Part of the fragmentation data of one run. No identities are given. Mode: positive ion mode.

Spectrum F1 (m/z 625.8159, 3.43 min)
strong (>30%): 622.0299 623.0331
medium (5-30%): 540.0046 541.0073 624.0347
weak (<5%): 393.9698 413.9783 415.9731 475.9937 477.9892 478.9904 558.0185 559.0194

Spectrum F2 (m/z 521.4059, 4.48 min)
strong (>30%): 519.4144 521.4073
medium (5-30%): 430.3328 501.4035

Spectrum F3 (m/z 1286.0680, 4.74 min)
strong (>30%): 1286.0717
medium (5-30%): 184.0716 214.1185 223.1082 226.1534 301.1881 341.1301 455.1740 568.2527 585.2828 613.2786 1228.5541 1229.0472 1229.5344 1234.0461 1271.5751 1272.0558 1272.5654 1273.0769 1277.0551 1277.5652 1278.0494

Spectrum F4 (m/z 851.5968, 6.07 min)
strong (>30%): 185.1290 298.2129 851.5970
medium (5-30%): 86.0963 157.1324 186.1322 199.1803 227.1771 299.2163 310.2116 328.2225 381.2494 411.2971 423.3008 441.3071 494.3342 554.3914 555.3927 607.4204 667.4796 668.4781 780.5640

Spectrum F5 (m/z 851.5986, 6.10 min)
strong (>30%): 185.1287 298.2145 851.5964
medium (5-30%): 86.0967 157.1313 199.1796 227.1760 299.2174 310.2110 328.2226 381.2464 395.3040 411.2990 412.2998 413.3141 423.2993 441.3068 494.3360 554.3922 607.4144 667.4713 668.4816

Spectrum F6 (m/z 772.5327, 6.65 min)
strong (>30%): 772.5300
weak (<5%): 772.4269

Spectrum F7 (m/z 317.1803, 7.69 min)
strong (>30%): 317.1784
medium (5-30%): 110.9751
weak (<5%): 131.0023

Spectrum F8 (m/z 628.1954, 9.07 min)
strong (>30%): 223.0640 285.0093 299.0614 355.0706
medium (5-30%): 91.0567 224.0638 225.0445 227.0417 267.0019 281.0516 282.0475 286.0110 287.0050 300.0672 356.0706 357.0665 359.0281 360.0298 371.1037 373.1006 429.0923 625.0299

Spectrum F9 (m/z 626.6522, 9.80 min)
strong (>30%): 623.0325 624.0361
medium (5-30%): 190.9021 478.9947 541.0106 542.0066 560.0221 622.0235 625.0396
weak (<5%): 393.9679 394.9706 397.9668 413.9746 457.9883 475.9989 477.0005 478.0006 540.0123 559.0163

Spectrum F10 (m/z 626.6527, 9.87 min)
strong (>30%): 623.0335 624.0350
medium (5-30%): 190.9023 477.9929 541.0090 542.0051 559.0185 625.0374
weak (<5%): 269.9392 289.9424 331.9609 352.9678 393.9685 394.9854 413.9822 455.9906 456.9857 476.9986 478.9924 479.9905 540.0076 622.0292

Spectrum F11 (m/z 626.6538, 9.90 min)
strong (>30%): 623.0319 624.0343
medium (5-30%): 190.9027 478.9890 541.0101 622.0282 625.0357
weak (<5%): 290.9303 331.9585 353.9574 393.9725 455.9840 456.9960 458.9813 476.9997 477.9978 479.9987 540.0124 542.0095 559.0211 560.0245

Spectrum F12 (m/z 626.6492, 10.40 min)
strong (>30%): 623.0324 624.0324
medium (5-30%): 190.9020 477.9922 540.0026 541.0076 542.0118 559.0252 625.0356
weak (<5%): 191.9040 290.9305 373.9569 393.9748 394.9742 413.9767 415.9697 456.9823 476.9997 478.9959 479.9828 560.0223 622.0147

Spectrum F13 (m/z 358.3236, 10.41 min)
strong (>30%): 219.1754 273.2204
medium (5-30%): 190.8988 203.1424 205.1577 220.1818 343.2941 344.3048

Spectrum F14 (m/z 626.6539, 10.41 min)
strong (>30%): 623.0326 624.0340
medium (5-30%): 190.9021 478.9907 541.0082 542.0104 559.0206 622.0256 625.0364
weak (<5%): 331.9529 351.9503 374.9663 393.9685 394.9712 413.9799 414.9838 416.9701 456.9948 476.9963 477.9913 540.0070 560.0179

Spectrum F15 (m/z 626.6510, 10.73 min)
strong (>30%): 190.9013 623.0318 624.0353
medium (5-30%): 191.8986 288.9546 394.9789 395.9739 477.9892 478.9909 540.0106 541.0049 542.0073 559.0164 625.0309
weak (<5%): 622.0270

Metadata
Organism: Mus musculus
Mass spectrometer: maXis
Study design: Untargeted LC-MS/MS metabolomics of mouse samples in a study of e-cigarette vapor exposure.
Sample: method: C18 reversed-phase UHPLC, positive mode, maXis Impact; extract: methanol
Dataset: SEED - - E-cig
